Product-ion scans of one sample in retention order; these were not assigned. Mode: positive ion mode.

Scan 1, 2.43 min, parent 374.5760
(84.0194, 12);(84.0552, 9);(94.0371, 2)
(102.0243, 10);(104.0215, 10);(120.0441, 8)
(122.0232, 5);(129.0636, 8);(130.0470, 8)
(140.0283, 4);(147.0685, 14);(167.0316, 67)
(168.0336, 6);(185.0366, 33);(186.0387, 3)
(195.0174, 2);(215.0211, 11);(217.0681, 18)
(218.0707, 3);(226.0882, 9);(233.0257, 40)
(234.0274, 4);(243.0085, 4);(244.0928, 100)
(245.0759, 13);(261.0119, 4);(340.0295, 4)

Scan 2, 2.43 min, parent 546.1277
(86.0700, 2);(116.0354, 17);(129.0636, 2)
(136.0348, 28);(137.0354, 2);(143.0749, 11)
(171.0609, 7);(215.0756, 4);(233.0583, 52)
(234.0617, 7);(261.0451, 85);(262.0482, 13)
(268.0847, 15);(269.0883, 2);(279.0503, 15)
(376.0734, 100);(377.0779, 21);(403.1138, 5)
(431.0987, 7);(432.1013, 2);(546.1283, 3)

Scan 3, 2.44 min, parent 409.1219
(83.0355, 34);(84.0181, 6);(84.0559, 7)
(86.0700, 46);(98.0676, 6);(112.0788, 5)
(116.0350, 5);(120.0460, 5);(129.0639, 6)
(139.0809, 100);(140.0838, 6);(147.0330, 13)
(153.0563, 25);(167.0683, 45);(169.0833, 21)
(180.0463, 6);(181.0435, 5);(183.0938, 5)
(195.0544, 91);(196.0562, 8);(197.0692, 23)
(198.0541, 6);(199.1204, 30);(212.0653, 9)
(215.0741, 70);(216.0583, 22);(217.0562, 8)
(227.0356, 7);(227.1066, 12);(230.0690, 8)
(244.0561, 29);(245.0582, 6);(263.0934, 6)
(298.0880, 38);(311.1032, 8);(339.0873, 6)

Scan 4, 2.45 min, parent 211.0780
(86.0690, 12);(98.0283, 4);(114.0561, 3)
(127.0473, 1);(138.0839, 4);(153.0179, 1)
(154.0261, 7);(155.0330, 1);(155.1053, 2)
(166.0665, 1);(183.0917, 8);(184.0935, 1)
(194.0540, 1);(211.0775, 100)

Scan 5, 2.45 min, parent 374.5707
(84.0174, 8);(84.0538, 9);(86.0690, 3)
(102.0227, 10);(104.0199, 9);(116.0337, 3)
(120.0427, 9);(122.0211, 5);(129.0614, 8)
(130.0448, 8);(140.0255, 4);(147.0665, 15)
(167.0287, 68);(168.0309, 6);(185.0340, 34)
(186.0377, 3);(195.0159, 2);(215.0181, 11)
(217.0652, 18);(218.0675, 2);(226.0842, 10)
(233.0219, 38);(234.0254, 5);(243.0054, 4)
(244.0888, 100);(245.0537, 12);(245.0750, 12)
(261.0063, 3);(340.0238, 3)

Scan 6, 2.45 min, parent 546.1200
(86.0690, 13);(110.0369, 4);(116.0342, 16)
(119.0109, 4);(120.0430, 7);(129.0598, 6)
(136.0326, 59);(137.0357, 5);(143.0730, 11)
(171.0586, 9);(183.0921, 24);(189.0646, 6)
(211.0780, 18);(215.0710, 16);(233.0546, 49)
(234.0553, 9);(235.0703, 7);(244.0504, 5)
(261.0414, 74);(262.0438, 12);(263.0544, 5)
(268.0815, 14);(269.0824, 4);(272.0777, 4)
(279.0468, 14);(286.0865, 100);(287.0887, 12)
(311.0428, 4);(376.0688, 99);(377.0707, 19)
(385.1233, 5);(403.1055, 4);(431.0973, 5)
(443.0837, 4);(463.1123, 4);(546.1181, 4)

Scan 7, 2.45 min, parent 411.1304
(83.0346, 5);(84.0543, 3);(86.0697, 5)
(98.0662, 2);(112.0765, 8);(116.0351, 4)
(118.0473, 2);(129.0610, 3);(139.0792, 25)
(141.0942, 5);(153.0541, 37);(154.0548, 2)
(156.0299, 2);(167.0664, 16);(169.0805, 27)
(170.0860, 2);(181.0402, 8);(195.0514, 24)
(196.0519, 3);(197.0660, 32);(198.0691, 2)
(211.0780, 3);(215.0715, 100);(216.0747, 11)
(294.0911, 8);(298.0823, 44);(299.0849, 8)
(312.0964, 2);(365.1383, 3);(411.1315, 21)

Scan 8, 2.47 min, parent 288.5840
(86.0679, 28);(93.0125, 3);(95.0302, 3)
(110.0352, 100);(111.0374, 5);(116.0324, 71)
(117.0350, 4);(138.0211, 3);(178.0757, 18)
(179.0783, 4);(183.0908, 4);(206.0612, 2)
(211.0731, 3);(223.0812, 46);(224.0844, 5)
(251.0673, 41);(252.0683, 5)

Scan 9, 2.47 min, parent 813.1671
(147.0280, 6);(159.0252, 8);(180.0430, 6)
(183.0893, 47);(184.0908, 6);(187.0100, 12)
(199.0426, 8);(211.0757, 32);(215.0676, 10)
(216.0533, 7);(217.0472, 39);(218.0484, 5)
(244.0491, 23);(268.0797, 5);(284.0302, 6)
(286.0471, 6);(293.0890, 7);(294.0840, 10)
(312.0893, 32);(313.0910, 7);(318.0625, 19)
(383.0661, 5);(440.1039, 9);(496.1137, 10)
(517.1358, 6);(528.1299, 77);(529.1317, 18)
(579.1239, 7);(597.1272, 62);(598.1298, 18)
(599.1318, 5);(730.1775, 6);(760.1726, 12)
(761.1722, 5);(796.1736, 5);(813.1671, 100)

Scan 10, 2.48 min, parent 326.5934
(84.0155, 7);(86.0668, 36);(115.0470, 2)
(130.0050, 15);(147.0260, 22);(169.0759, 25)
(183.0866, 2);(185.1016, 42);(186.1041, 3)
(191.0825, 5);(197.0612, 16);(198.0611, 3)
(211.0717, 4);(213.0870, 20);(227.0253, 16)
(244.0460, 100);(245.0486, 9);(310.1068, 15)

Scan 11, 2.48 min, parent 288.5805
(83.0320, 3);(86.0670, 26);(93.0131, 2)
(95.0274, 4);(110.0333, 100);(111.0359, 5)
(116.0306, 72);(117.0323, 4);(138.0179, 3)
(161.0531, 3);(178.0733, 24);(179.0745, 2)
(183.0861, 3);(206.0578, 3);(211.0716, 3)
(223.0797, 48);(224.0827, 4);(251.0642, 46)
(252.0663, 7)

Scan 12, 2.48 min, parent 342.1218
(86.0673, 13);(110.0321, 2);(116.0293, 2)
(183.0873, 8);(211.0719, 11);(229.0767, 100)
(230.0788, 6);(231.0810, 2);(323.0603, 2)
(342.1221, 21)

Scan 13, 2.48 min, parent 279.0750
(86.0669, 85);(87.0674, 5);(103.0168, 4)
(107.0132, 2);(120.0396, 100);(121.0418, 7)
(132.0555, 3);(166.0295, 16);(279.0742, 12)

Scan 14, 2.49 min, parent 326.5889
(84.0144, 8);(86.0652, 36);(101.0347, 2)
(115.0449, 3);(128.0607, 4);(130.0037, 15)
(147.0235, 22);(169.0733, 25);(170.0766, 2)
(183.0866, 3);(185.0987, 40);(186.1023, 4)
(191.0779, 5);(197.0584, 18);(198.0550, 2)
(211.0676, 4);(213.0844, 19);(226.0387, 2)
(227.0208, 16);(244.0422, 100);(245.0432, 8)
(294.0778, 2);(310.1015, 15);(311.1006, 2)

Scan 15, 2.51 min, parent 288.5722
(83.0296, 3);(86.0644, 28);(95.0250, 2)
(110.0303, 100);(111.0333, 6);(116.0274, 86)
(117.0295, 4);(138.0149, 4);(161.0492, 4)
(178.0679, 21);(183.0813, 4);(206.0529, 3)
(211.0663, 2);(223.0730, 48);(224.0753, 5)
(251.0574, 59);(252.0600, 7)

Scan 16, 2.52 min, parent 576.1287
(86.0628, 4);(110.0286, 33);(111.0313, 2)
(116.0258, 12);(138.0131, 4);(178.0653, 27)
(179.0686, 3);(183.0789, 23);(184.0818, 2)
(206.0492, 3);(211.0632, 47);(212.0654, 5)
(223.0696, 43);(224.0723, 5);(229.0670, 9)
(245.0201, 3);(251.0542, 81);(252.0564, 10)
(324.1025, 2);(326.0820, 87);(327.0850, 15)
(433.1251, 3);(439.1232, 7);(461.1094, 29)
(462.1127, 7);(576.1281, 100)

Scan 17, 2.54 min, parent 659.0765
(120.0329, 6);(141.0446, 3);(143.0606, 5)
(169.0297, 3);(171.0442, 6);(217.0468, 19)
(218.0491, 2);(244.0325, 4);(245.0162, 100)
(246.0191, 10);(268.0592, 9);(341.0472, 3)
(387.0848, 7);(392.0232, 3);(415.0682, 16)
(416.0703, 4);(489.0387, 56);(490.0414, 15)
(491.0436, 2);(560.0460, 5);(659.0754, 19)

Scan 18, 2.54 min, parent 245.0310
(91.0162, 1);(98.0196, 4);(103.0126, 3)
(120.0328, 35);(121.0348, 2);(125.0218, 1)
(126.0260, 2);(130.9968, 2);(137.0154, 2)
(148.0157, 2);(153.0059, 4);(154.0122, 49)
(155.0155, 4);(170.0302, 1);(172.0432, 8)
(217.0455, 11);(218.0521, 3);(228.0177, 1)
(245.0303, 100)

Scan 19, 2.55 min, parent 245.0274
(91.0170, 1);(98.0188, 5);(103.0108, 1)
(111.9773, 1);(118.0163, 1);(120.0312, 36)
(121.0339, 3);(125.0170, 1);(125.9905, 1)
(126.0255, 1);(130.0113, 1);(130.9901, 1)
(137.0143, 3);(148.0159, 4);(153.0033, 6)
(154.0105, 39);(155.0104, 3);(170.0271, 1)
(172.0410, 6);(197.0468, 2);(200.0248, 1)
(217.0441, 16);(218.0443, 2);(245.0282, 100)

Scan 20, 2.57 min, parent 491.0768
(86.0606, 4);(110.0235, 2);(116.0203, 2)
(120.0294, 5);(136.0177, 28);(137.0211, 2)
(155.0132, 2);(183.0718, 3);(213.0318, 3)
(229.0574, 100);(230.0609, 11);(235.0431, 12)
(245.0251, 3);(263.0282, 6);(344.0376, 3)
(351.0530, 3)

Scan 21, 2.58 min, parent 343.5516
(86.0589, 7);(112.0376, 11);(116.0196, 3)
(120.0278, 10);(127.0307, 7);(132.0436, 2)
(142.0350, 38);(154.0295, 2);(155.0130, 6)
(156.0269, 18);(157.0393, 6);(169.0340, 17)
(183.0682, 6);(185.0836, 4);(186.0529, 11)
(197.0167, 9);(213.0659, 2);(214.0356, 37)
(215.0363, 3);(216.0376, 3);(217.0394, 3)
(229.0537, 100);(230.0568, 11);(310.0601, 3)
(311.0458, 10)

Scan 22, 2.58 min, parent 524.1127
(86.0589, 17);(116.0194, 36);(120.0279, 5)
(169.0591, 87);(170.0616, 8);(173.0540, 2)
(183.0685, 3);(185.0834, 22);(186.0858, 3)
(197.0419, 100);(198.0454, 12);(211.0516, 5)
(213.0659, 24);(214.0681, 3);(215.0441, 7)
(229.0533, 3);(310.0765, 37);(311.0794, 8)
(312.0547, 86);(313.0568, 16);(326.0624, 6)
(381.1182, 12);(409.1002, 23);(410.1049, 5)
(425.0889, 7)

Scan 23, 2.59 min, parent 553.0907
(86.0584, 6);(125.9986, 2);(141.0406, 4)
(155.0493, 6);(183.0338, 3);(195.0285, 2)
(200.0516, 15);(228.0333, 8);(229.0540, 30)
(230.0574, 3);(325.0434, 4);(326.0640, 100)
(327.0670, 18);(328.0702, 3)

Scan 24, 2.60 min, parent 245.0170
(86.0556, 1);(91.0135, 2);(98.0156, 14)
(103.0069, 3);(120.0261, 62);(121.0265, 3)
(125.0146, 1);(126.0202, 2);(130.9897, 1)
(137.0094, 1);(152.9964, 6);(154.0036, 42)
(155.0075, 3);(172.0342, 6);(217.0358, 12)
(218.0348, 1);(245.0168, 100)

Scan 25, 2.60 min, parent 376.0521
(86.0566, 6);(103.0080, 3);(110.0202, 2)
(120.0262, 46);(121.0277, 2);(132.0416, 2)
(217.0361, 19);(229.0507, 100);(230.0539, 11)
(245.0175, 18);(246.0204, 3);(376.0520, 30)

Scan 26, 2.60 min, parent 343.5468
(86.0416, 5);(86.0573, 26);(110.0215, 6)
(112.0363, 17);(113.0193, 6);(113.0418, 4)
(115.0365, 4);(116.0176, 22);(120.0256, 14)
(127.0299, 24);(132.0424, 7);(139.0332, 5)
(142.0333, 58);(151.0294, 4);(154.0307, 5)
(155.0109, 7);(156.0230, 17);(156.0626, 4)
(157.0349, 9);(169.0320, 19);(178.0580, 4)
(183.0652, 8);(185.0784, 10);(186.0517, 17)
(197.0149, 13);(211.0406, 5);(213.0609, 4)
(214.0336, 50);(215.0342, 7);(216.0321, 5)
(217.0317, 11);(218.0349, 4);(224.9940, 5)
(229.0507, 100);(230.0538, 12);(311.0439, 16)

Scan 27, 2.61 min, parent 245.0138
(98.0132, 8);(103.0062, 1);(120.0243, 46)
(121.0265, 2);(125.0130, 1);(152.9940, 3)
(154.0013, 20);(155.0042, 1);(172.0302, 3)
(217.0322, 6);(245.0141, 100)

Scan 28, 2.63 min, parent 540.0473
(84.0036, 3);(86.0550, 22);(98.0124, 3)
(101.0226, 2);(125.9943, 5);(126.0290, 3)
(138.0235, 3);(141.0343, 7);(155.0429, 13)
(167.0017, 2);(167.0369, 6);(169.0517, 4)
(183.0248, 9);(183.0603, 14);(195.0188, 8)
(200.0430, 53);(201.0310, 9);(211.0429, 11)
(215.0355, 100);(216.0381, 11);(228.0234, 15)
(229.0106, 3);(230.0020, 3);(294.0431, 6)
(308.0478, 9);(309.0530, 3);(312.0423, 4)
(316.0341, 7);(325.0322, 2);(368.0237, 2)
(391.0442, 5);(409.0450, 5);(418.0371, 7)
(426.0665, 3);(427.0468, 2);(537.0442, 6)

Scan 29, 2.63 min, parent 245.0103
(82.0128, 2);(98.0119, 20);(113.0310, 2)
(117.0127, 2);(119.0082, 2);(120.0220, 71)
(121.0273, 8);(122.0017, 2);(125.0076, 2)
(127.0339, 2);(130.9865, 4);(138.0082, 3)
(152.9919, 4);(153.9991, 54);(154.9998, 3)
(155.0395, 2);(158.9677, 3);(172.0293, 7)
(181.0076, 1);(183.0026, 3);(194.9511, 3)
(200.0196, 2);(216.9854, 2);(217.0275, 10)
(225.9811, 1);(228.0132, 2);(228.9754, 2)
(229.9864, 2);(240.9777, 1);(245.0100, 100)

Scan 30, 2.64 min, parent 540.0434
(84.0027, 4);(86.0540, 25);(98.0135, 4)
(101.0219, 2);(110.0179, 2);(116.0132, 4)
(125.9926, 6);(141.0334, 8);(155.0418, 15)
(167.0377, 3);(169.0510, 3);(171.0293, 3)
(183.0227, 9);(183.0592, 16);(195.0177, 8)
(200.0415, 56);(201.0251, 12);(211.0406, 8)
(215.0336, 100);(216.0361, 10);(228.0242, 16)
(230.0036, 3);(244.0100, 2);(245.0064, 2)
(294.0394, 5);(308.0452, 10);(312.0406, 4)
(316.0317, 6);(391.0442, 3);(409.0447, 6)
(410.0522, 2);(418.0373, 5);(426.0617, 3)
(427.0479, 3);(519.0377, 3);(537.0374, 5)

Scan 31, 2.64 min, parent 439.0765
(86.0543, 61);(98.0118, 4);(105.9959, 3)
(110.0172, 6);(116.0127, 25);(120.0224, 11)
(125.9937, 5);(136.0098, 4);(147.0060, 4)
(154.0113, 10);(155.0070, 5);(159.0130, 3)
(169.0501, 5);(183.0606, 64);(184.0641, 7)
(185.0769, 4);(197.0329, 4);(210.9982, 3)
(211.0410, 100);(212.0459, 12);(213.0535, 12)
(217.0344, 3);(229.0428, 50);(230.0454, 5)
(231.0535, 4);(235.0066, 3);(253.0046, 4)
(296.0888, 4);(310.0553, 4);(324.0705, 54)
(325.0701, 11);(326.0493, 46);(327.0502, 9)
(328.0608, 8);(342.0757, 8);(439.0756, 71)

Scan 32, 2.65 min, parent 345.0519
(83.0198, 5);(86.0540, 49);(87.0565, 3)
(92.9994, 3);(95.0138, 3);(110.0172, 98)
(111.0190, 4);(116.0137, 70);(137.9990, 8)
(147.9771, 2);(161.0283, 3);(165.9810, 16)
(178.0466, 30);(179.0490, 4);(183.0596, 8)
(190.0395, 3);(206.0301, 4);(211.0417, 5)
(217.0439, 9);(223.0467, 52);(224.0501, 7)
(229.0417, 50);(230.0465, 7);(233.0243, 3)
(234.0102, 8);(251.0276, 100);(252.0298, 9)
(261.0055, 4);(279.0065, 5);(311.0271, 3)
(319.0600, 3);(330.0296, 5)

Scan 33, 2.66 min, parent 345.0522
(83.0197, 4);(86.0543, 28);(92.9982, 2)
(95.0134, 3);(110.0173, 100);(111.0197, 5)
(116.0135, 34);(137.9988, 7);(165.9796, 9)
(178.0466, 36);(179.0498, 4);(183.0583, 8)
(206.0278, 5);(211.0450, 3);(217.0429, 6)
(223.0472, 53);(224.0486, 5);(229.0428, 64)
(230.0462, 5);(234.0105, 6);(251.0280, 87)
(252.0303, 8);(261.0085, 2);(279.0089, 3)
(319.0536, 2);(324.0706, 2)

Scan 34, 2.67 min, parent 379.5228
(84.0021, 27);(86.0540, 7);(102.0052, 53)
(118.0284, 100);(120.0224, 48);(121.0242, 6)
(141.0330, 11);(143.0481, 73);(169.0146, 19)
(169.0498, 9);(171.0286, 40);(172.0308, 8)
(183.0247, 15);(194.0299, 8);(197.0339, 5)
(199.0106, 30);(217.0281, 96);(218.0309, 15)
(219.0422, 7);(226.9922, 69);(227.9974, 5)
(229.0077, 37);(229.0393, 6);(244.0095, 11)
(245.0092, 80);(246.0128, 12);(247.0090, 5)
(268.0348, 60);(269.0360, 8);(273.0306, 5)
(316.0112, 11);(326.0102, 24);(342.0178, 10)
(344.0138, 76);(345.0181, 12);(373.9884, 9)

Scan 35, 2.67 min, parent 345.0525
(83.0198, 3);(86.0542, 20);(95.0135, 3)
(110.0173, 100);(111.0196, 6);(114.0365, 3)
(116.0140, 28);(117.0162, 4);(137.9988, 5)
(165.9798, 6);(178.0471, 27);(179.0494, 4)
(183.0598, 6);(206.0279, 3);(211.0404, 3)
(217.0458, 5);(223.0464, 49);(224.0479, 5)
(227.0654, 2);(229.0428, 69);(230.0455, 5)
(234.0098, 5);(244.0161, 2);(251.0286, 80)
(252.0322, 10);(319.0587, 3);(330.0329, 4)

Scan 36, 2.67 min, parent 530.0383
(120.0221, 7);(127.0244, 24);(155.0059, 23)
(229.0431, 100);(230.0456, 13);(274.0211, 4)
(284.0008, 4);(302.0029, 11);(376.0398, 8)
(399.0078, 4);(530.0379, 15)

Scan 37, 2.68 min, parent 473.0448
(120.0224, 6);(217.0275, 18);(218.0293, 3)
(229.0430, 100);(230.0457, 12);(245.0095, 12)
(246.0118, 2);(376.0395, 7);(473.0438, 6)

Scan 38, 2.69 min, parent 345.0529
(86.0538, 24);(95.0128, 3);(107.0058, 2)
(110.0170, 100);(111.0206, 4);(116.0134, 35)
(122.0042, 2);(125.9951, 3);(138.0013, 5)
(139.0012, 2);(161.0307, 5);(165.9815, 8)
(169.0476, 2);(178.0466, 32);(179.0500, 5)
(183.0606, 7);(206.0259, 3);(211.0379, 3)
(217.0437, 5);(220.9959, 3);(223.0478, 48)
(224.0485, 4);(227.0025, 3);(227.0624, 2)
(227.9955, 3);(229.0420, 61);(230.0446, 5)
(234.0071, 5);(244.0082, 2);(251.0281, 60)
(252.0289, 3);(255.0448, 3);(279.0132, 2)
(324.0731, 2)

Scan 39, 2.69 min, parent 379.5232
(84.0038, 21);(86.0522, 23);(102.0052, 69)
(110.0178, 15);(116.0106, 10);(118.0296, 94)
(119.0305, 10);(120.0227, 34);(136.0097, 16)
(141.0343, 16);(143.0485, 77);(169.0150, 14)
(171.0294, 50);(183.0256, 27);(194.0322, 15)
(197.0340, 13);(199.0124, 39);(217.0278, 83)
(222.0065, 12);(226.9946, 71);(227.9936, 11)
(229.0072, 45);(229.0425, 41);(244.0109, 13)
(245.0091, 98);(246.0122, 11);(247.0139, 16)
(268.0307, 54);(269.0388, 16);(273.0248, 10)
(316.0137, 16);(322.0248, 10);(326.0123, 40)
(342.0094, 9);(344.0148, 100);(345.0153, 16)

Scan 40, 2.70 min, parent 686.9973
(86.0533, 5);(120.0216, 12);(145.0266, 3)
(157.0214, 9);(167.0000, 16);(170.9945, 8)
(183.0617, 4);(184.0178, 3);(185.0034, 11)
(188.9948, 11);(194.9825, 4);(207.0107, 10)
(212.0005, 14);(216.9769, 26);(217.9802, 4)
(229.0437, 100);(230.0474, 11);(234.9944, 3)
(287.9802, 11);(308.9958, 6);(313.9956, 4)
(331.9981, 3);(343.0306, 5);(349.9647, 3)
(400.9868, 3);(418.9881, 4);(423.0194, 4)
(440.0358, 26);(441.0378, 5);(533.9592, 10)
(534.9986, 5);(535.5021, 3);(553.0669, 3)
(618.9688, 4);(619.0013, 3);(646.9908, 6)

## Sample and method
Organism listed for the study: Escherichia coli
MS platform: maXis 4G
Extract: solid-phase extraction, methanol eluate
Medium: tryptic soy broth
Material: culture supernatant
Dataset: AMG Bloom Attack
